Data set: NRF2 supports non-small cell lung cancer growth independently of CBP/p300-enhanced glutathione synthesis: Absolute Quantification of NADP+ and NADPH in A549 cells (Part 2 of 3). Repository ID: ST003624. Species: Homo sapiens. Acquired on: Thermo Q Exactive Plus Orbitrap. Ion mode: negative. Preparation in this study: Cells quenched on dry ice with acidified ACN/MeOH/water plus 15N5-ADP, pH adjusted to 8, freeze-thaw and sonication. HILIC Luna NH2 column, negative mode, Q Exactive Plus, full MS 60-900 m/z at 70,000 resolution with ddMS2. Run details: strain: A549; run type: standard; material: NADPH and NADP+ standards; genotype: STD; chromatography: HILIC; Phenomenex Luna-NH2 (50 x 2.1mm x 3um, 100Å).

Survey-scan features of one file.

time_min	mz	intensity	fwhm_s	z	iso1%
0.44	227.041	1.2e5	4	-	-
0.44	217.028	4.9e4	2	-	-
0.44	167.021	4.6e4	5	-	-
0.44	96.978	3.2e4	2	-	-
0.45	313.931	3.5e4	9	-	-
0.45	149.001	1.4e5	4	-	-
0.45	253.021	5.1e4	13	-	-
0.45	129.031	4.9e4	15	-	-
0.45	177.092	3.6e4	3	-	-
0.45	88.041	3.3e4	5	-	-
0.46	252.151	5.5e4	6	-	-
0.46	213.150	4.9e4	3	-	-
0.46	241.171	4.5e4	8	-	-
0.46	89.015	3.2e4	4	-	-
0.46	234.983	3.5e4	14	-	-
0.46	187.101	3.4e4	4	-	-
0.46	546.019	3.4e4	5	-	-
0.46	66.012	3.2e4	3	-	-
0.46	128.010	3.2e4	2	-	-
0.47	136.937	5.5e5	20	-	-
0.47	254.166	6.6e4	5	-	-
0.47	209.934	6.4e4	5	-	-
0.47	417.322	4.1e4	3	-	-
0.47	118.970	3.8e4	3	-	-
0.47	149.061	3.5e4	10	-	-
0.47	239.033	5.9e5	3	1	9
0.47	100.934	4.1e5	1	-	-
0.47	233.155	1.8e5	3	1	23
0.47	229.154	4.8e4	7	-	-
0.47	196.903	4.1e4	8	-	-
0.47	509.022	4.1e4	3	-	-
0.47	304.142	4.1e4	4	-	-
0.47	211.065	2.9e4	5	-	-
0.47	218.130	2.9e4	3	-	-
0.47	210.062	2.8e4	3	-	-
0.48	173.086	1.3e6	51	1	11
0.48	116.929	7.0e5	4	-	-
0.48	268.182	3.4e5	16	1	25
0.48	99.926	2.8e5	5	-	-
0.48	301.167	2.2e5	9	1	18
0.48	235.084	1.6e5	4	-	-
0.48	158.073	1.2e5	9	-	-
0.48	224.119	1.2e5	5	-	-
0.48	242.166	1.1e5	6	-	-
0.48	240.151	6.8e4	8	-	-
0.48	214.988	5.1e4	3	-	-
0.48	277.130	5.0e4	3	-	-
0.48	336.899	4.9e4	6	-	-
0.48	157.944	3.9e4	10	-	-
0.48	96.978	3.8e4	3	-	-
0.48	273.883	3.2e4	6	-	-
0.48	76.970	3.9e5	3	-	-
0.48	173.108	2.8e5	15	1	15
0.48	186.974	2.4e5	4	-	-
0.48	131.062	2.4e5	6	-	-
0.48	297.135	2.3e5	3	1	17
0.48	157.065	2.2e5	9	-	-
0.48	145.077	1.4e5	8	-	-
0.48	184.088	1.3e5	9	-	-
0.48	357.156	1.3e5	3	-	-
0.48	157.054	1.3e5	8	-	-
0.48	130.944	1.2e5	3	-	-
0.48	142.996	9.6e4	7	-	-
0.48	201.117	9.2e4	6	-	-
0.48	129.046	9.1e4	8	-	-
0.48	115.921	9.1e4	3	-	-
0.48	215.132	6.6e4	5	-	-
0.48	115.031	5.3e4	4	-	-
0.48	237.150	4.9e4	6	-	-
0.48	159.093	4.4e4	5	-	-
0.48	114.934	3.9e4	2	-	-
0.48	238.135	3.6e4	4	-	-
0.48	202.135	3.6e4	8	-	-
0.48	134.895	3.4e4	2	-	-
0.49	226.135	4.9e5	15	1	16
0.49	235.182	4.0e5	4	-	-
0.49	105.046	3.5e5	7	1	8
0.49	168.963	3.4e5	4	-	-
0.49	198.104	2.9e5	56	-	-
0.49	228.151	2.7e5	7	-	-
0.49	410.988	1.8e5	4	-	-
0.49	116.973	1.0e5	6	-	-
0.49	212.120	9.3e4	6	-	-
0.49	101.934	6.2e4	3	-	-
0.49	381.114	5.9e4	3	-	-
0.49	119.062	4.8e4	5	-	-
0.49	133.078	4.7e4	6	-	-
0.49	236.166	4.6e4	7	-	-
0.49	246.995	4.4e4	4	-	-
0.49	192.912	4.0e4	10	-	-
0.49	166.051	4.0e4	1	-	-
0.49	147.046	3.1e4	4	-	-
0.50	123.057	8.2e4	4	-	-
0.50	265.075	3.5e4	2	-	-
0.50	289.087	3.3e4	1	-	-
0.50	243.187	3.2e4	4	-	-
0.50	98.939	3.0e4	2	-	-
0.50	132.997	2.9e4	2	-	-
0.50	125.066	1.3e5	2	-	-
0.50	151.041	3.6e4	6	-	-
0.51	94.981	1.0e6	7	-	-
0.51	213.056	8.0e5	4	1	13
0.51	108.997	7.2e4	4	-	-
0.51	247.041	6.7e4	11	-	-
0.51	236.185	5.6e4	4	-	-
0.51	285.047	4.1e4	6	-	-
0.51	274.060	4.0e4	12	-	-
0.51	169.963	4.0e4	4	-	-
0.51	451.152	3.5e4	2	-	-
0.51	211.099	3.2e4	10	-	-
0.51	170.961	2.8e4	3	-	-
0.51	76.970	3.8e5	2	-	-
0.51	141.012	3.0e5	5	1	10
0.51	194.082	1.9e5	2	-	-
0.51	141.983	6.5e4	5	-	-
0.51	322.967	3.9e4	8	-	-
0.51	193.014	3.1e4	9	-	-
0.51	174.060	3.1e4	9	-	-
0.52	189.008	5.8e5	5	-	-
0.52	125.043	5.7e5	4	-	-
0.52	503.085	3.7e5	2	1	43
0.52	146.998	1.0e5	5	-	-
0.52	390.240	6.8e4	2	-	-
0.52	526.966	4.6e4	9	-	-
0.52	124.043	4.4e4	3	-	-
0.52	286.104	3.9e4	7	-	-
0.52	138.020	3.3e4	6	-	-
0.52	78.967	2.7e4	2	-	-
0.52	113.022	1.1e5	6	-	-
0.52	274.145	8.2e4	2	-	-
0.52	207.046	6.0e4	3	-	-
0.52	252.970	5.2e4	6	-	-
0.52	158.068	3.5e4	7	-	-
0.52	208.073	3.2e4	7	-	-
0.52	492.963	3.1e4	4	-	-
0.52	161.025	2.8e4	3	-	-
0.53	172.071	7.6e4	8	-	-
0.53	185.118	2.7e4	3	-	-
0.53	76.970	3.7e5	3	-	-
0.53	101.061	3.4e4	3	-	-
0.54	135.971	1.3e6	5	-	-
0.54	265.996	1.2e5	12	-	-
0.54	374.140	5.8e4	2	-	-
0.54	160.912	4.1e4	5	-	-
0.54	190.012	3.3e4	4	-	-
0.54	172.075	1.2e5	7	-	-
0.54	204.971	5.4e4	12	-	-
0.54	169.977	4.4e4	14	-	-
0.54	393.232	3.5e4	2	-	-
0.55	183.993	6.4e5	13	-	-
0.55	132.982	6.2e5	4	-	-
0.55	141.012	4.3e5	3	-	-
0.55	305.082	3.7e5	2	1	21
0.55	365.200	7.1e4	2	-	-
0.55	141.030	6.5e4	6	-	-
0.55	216.981	5.7e4	5	-	-
0.55	150.983	4.9e4	12	-	-
0.55	217.027	4.6e4	6	-	-
0.55	306.026	3.3e4	3	-	-
0.55	62.986	3.0e4	8	-	-
0.55	73.030	6.0e5	6	-	-
0.55	211.134	6.2e4	2	-	-
0.55	141.003	5.9e4	8	-	-
0.55	108.007	4.3e4	12	-	-
0.55	216.972	4.2e4	4	-	-
0.55	480.957	3.8e4	9	-	-
0.55	93.035	3.7e4	2	-	-
0.56	391.253	7.9e4	2	-	-
0.56	473.282	5.2e4	2	-	-
0.56	653.302	4.7e4	3	-	-
0.56	143.024	4.7e4	13	-	-
0.56	352.929	4.5e4	3	-	-
0.56	416.977	3.5e4	4	-	-
0.56	339.327	5.8e4	3	-	-
0.56	367.358	5.1e4	2	-	-
0.56	199.107	4.2e4	7	-	-
0.56	512.331	3.9e4	9	-	-
0.56	321.210	3.7e4	2	-	-
0.56	336.964	3.2e4	9	-	-
0.56	473.056	2.9e4	2	-	-
0.57	363.221	9.5e4	2	-	-
0.57	181.072	6.8e4	5	-	-
0.57	172.107	6.3e4	3	-	-
0.57	202.030	6.2e4	2	-	-
0.57	431.045	5.5e4	2	-	-
0.57	347.999	4.0e4	3	-	-
0.57	421.227	3.4e4	1	-	-
0.57	204.983	2.8e4	5	-	-
0.57	201.031	2.7e4	2	-	-
0.57	287.151	2.7e4	3	-	-
0.57	341.270	4.7e4	3	-	-
0.57	144.025	3.5e4	3	-	-
0.57	130.088	3.1e4	4	-	-
0.59	76.970	3.7e5	2	-	-
0.59	307.195	7.4e4	2	-	-
0.59	369.301	5.6e4	2	-	-
0.59	355.286	3.0e4	2	-	-
0.59	311.296	3.2e5	2	1	27
0.59	335.190	8.7e4	2	-	-
0.59	294.181	4.3e4	3	-	-
